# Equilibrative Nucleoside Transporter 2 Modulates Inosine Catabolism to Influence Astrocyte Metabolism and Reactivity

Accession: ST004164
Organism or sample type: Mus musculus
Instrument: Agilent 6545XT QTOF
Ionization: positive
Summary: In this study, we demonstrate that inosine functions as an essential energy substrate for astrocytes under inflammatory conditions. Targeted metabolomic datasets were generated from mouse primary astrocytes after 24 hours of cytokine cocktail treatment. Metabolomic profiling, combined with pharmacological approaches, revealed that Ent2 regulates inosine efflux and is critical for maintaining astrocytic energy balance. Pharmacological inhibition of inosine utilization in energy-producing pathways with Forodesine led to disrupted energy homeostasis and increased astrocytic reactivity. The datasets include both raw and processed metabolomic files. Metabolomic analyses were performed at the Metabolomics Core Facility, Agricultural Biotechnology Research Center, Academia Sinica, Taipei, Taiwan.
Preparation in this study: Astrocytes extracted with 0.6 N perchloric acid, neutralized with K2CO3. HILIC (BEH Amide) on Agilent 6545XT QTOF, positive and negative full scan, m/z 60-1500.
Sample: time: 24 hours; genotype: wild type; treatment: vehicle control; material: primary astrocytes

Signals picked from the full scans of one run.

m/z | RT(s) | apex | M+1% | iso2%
176.091 | 592 | 3.1e2 | - | -
124.077 | 593 | 3.2e2 | - | -
111.044 | 593 | 2.7e2 | - | -
320.873 | 593 | 2.9e2 | - | -
153.091 | 594 | 3.3e2 | - | -
359.123 | 595 | 7.1e2 | - | -
413.265 | 595 | 2.9e2 | - | -
343.144 | 596 | 3.3e2 | - | -
156.139 | 596 | 3.0e2 | - | -
127.075 | 597 | 4.3e2 | - | -
447.343 | 597 | 2.5e2 | - | -
108.044 | 598 | 2.9e2 | - | -
250.986 | 598 | 3.5e2 | - | -
288.087 | 599 | 3.3e2 | - | -
139.075 | 599 | 3.3e2 | - | -
128.070 | 600 | 2.9e2 | - | -
155.069 | 600 | 3.5e2 | - | -
430.160 | 600 | 3.1e2 | - | -
182.081 | 602 | 3.1e2 | - | -
223.045 | 602 | 2.9e2 | - | -
96.081 | 602 | 2.9e2 | - | -
165.054 | 603 | 2.9e2 | - | -
125.071 | 603 | 2.6e2 | - | -
55.054 | 604 | 3.7e2 | - | -
123.054 | 604 | 3.1e2 | - | -
107.086 | 604 | 2.9e2 | - | -
130.159 | 606 | 3.6e2 | - | -
138.951 | 606 | 3.3e2 | - | -
212.094 | 607 | 6.3e2 | - | -
250.987 | 607 | 3.0e2 | - | -
136.062 | 608 | 3.4e2 | - | -
81.913 | 609 | 6.5e2 | - | -
121.064 | 610 | 3.3e2 | - | -
413.264 | 610 | 3.0e2 | - | -
128.070 | 611 | 3.2e2 | - | -
183.101 | 612 | 3.7e2 | - | -
107.086 | 612 | 3.3e2 | - | -
375.097 | 613 | 3.2e2 | - | -
180.998 | 614 | 5.8e2 | - | -
430.160 | 614 | 2.7e2 | - | -
436.112 | 614 | 2.6e2 | - | -
320.873 | 615 | 2.5e2 | - | -
182.081 | 617 | 4.1e2 | - | -
85.084 | 618 | 4.0e2 | - | -
155.069 | 618 | 3.2e2 | - | -
79.054 | 618 | 3.6e2 | - | -
128.070 | 618 | 3.4e2 | - | -
82.065 | 619 | 3.1e2 | - | -
100.075 | 621 | 3.5e2 | - | -
136.062 | 621 | 3.5e2 | - | -
108.044 | 622 | 3.7e2 | - | -
250.987 | 622 | 3.7e2 | - | -
137.097 | 623 | 3.1e2 | - | -
96.080 | 623 | 3.4e2 | - | -
375.097 | 623 | 3.3e2 | - | -
436.112 | 623 | 2.4e2 | - | -
165.054 | 624 | 3.3e2 | - | -
109.064 | 624 | 3.6e2 | - | -
138.951 | 624 | 3.1e2 | - | -
223.044 | 625 | 3.5e2 | - | -
183.101 | 625 | 3.2e2 | - | -
82.065 | 625 | 3.4e2 | - | -
79.054 | 626 | 3.4e2 | - | -
235.060 | 627 | 6.3e2 | - | -
153.091 | 627 | 3.7e2 | - | -
55.054 | 627 | 3.7e2 | - | -
155.070 | 628 | 3.1e2 | - | -
119.087 | 629 | 2.7e2 | - | -
96.080 | 629 | 3.0e2 | - | -
153.091 | 631 | 3.1e2 | - | -
152.070 | 631 | 2.7e2 | - | -
413.265 | 632 | 3.1e2 | - | -
82.065 | 632 | 3.1e2 | - | -
109.064 | 632 | 4.2e2 | - | -
447.343 | 634 | 2.8e2 | - | -
107.086 | 634 | 2.5e2 | - | -
136.062 | 635 | 3.0e2 | - | -
79.054 | 635 | 2.9e2 | - | -
375.097 | 635 | 3.1e2 | - | -
438.099 | 636 | 2.7e2 | - | -
184.073 | 636 | 3.3e2 | - | -
119.087 | 636 | 2.6e2 | - | -
121.064 | 637 | 2.9e2 | - | -
156.138 | 638 | 3.2e2 | - | -
108.044 | 638 | 3.2e2 | - | -
109.064 | 639 | 4.3e2 | - | -
138.951 | 642 | 3.5e2 | - | -
183.101 | 644 | 2.9e2 | - | -
96.080 | 645 | 3.5e2 | - | -
155.069 | 645 | 3.1e2 | - | -
436.111 | 646 | 3.6e2 | - | -
84.045 | 646 | 3.3e2 | - | -
79.054 | 647 | 3.6e2 | - | -
123.055 | 647 | 2.8e2 | - | -
430.159 | 648 | 2.9e2 | - | -
109.064 | 649 | 4.5e2 | - | -
108.044 | 649 | 3.4e2 | - | -
121.064 | 650 | 3.4e2 | - | -
153.091 | 652 | 3.3e2 | - | -
165.054 | 654 | 2.4e2 | - | -
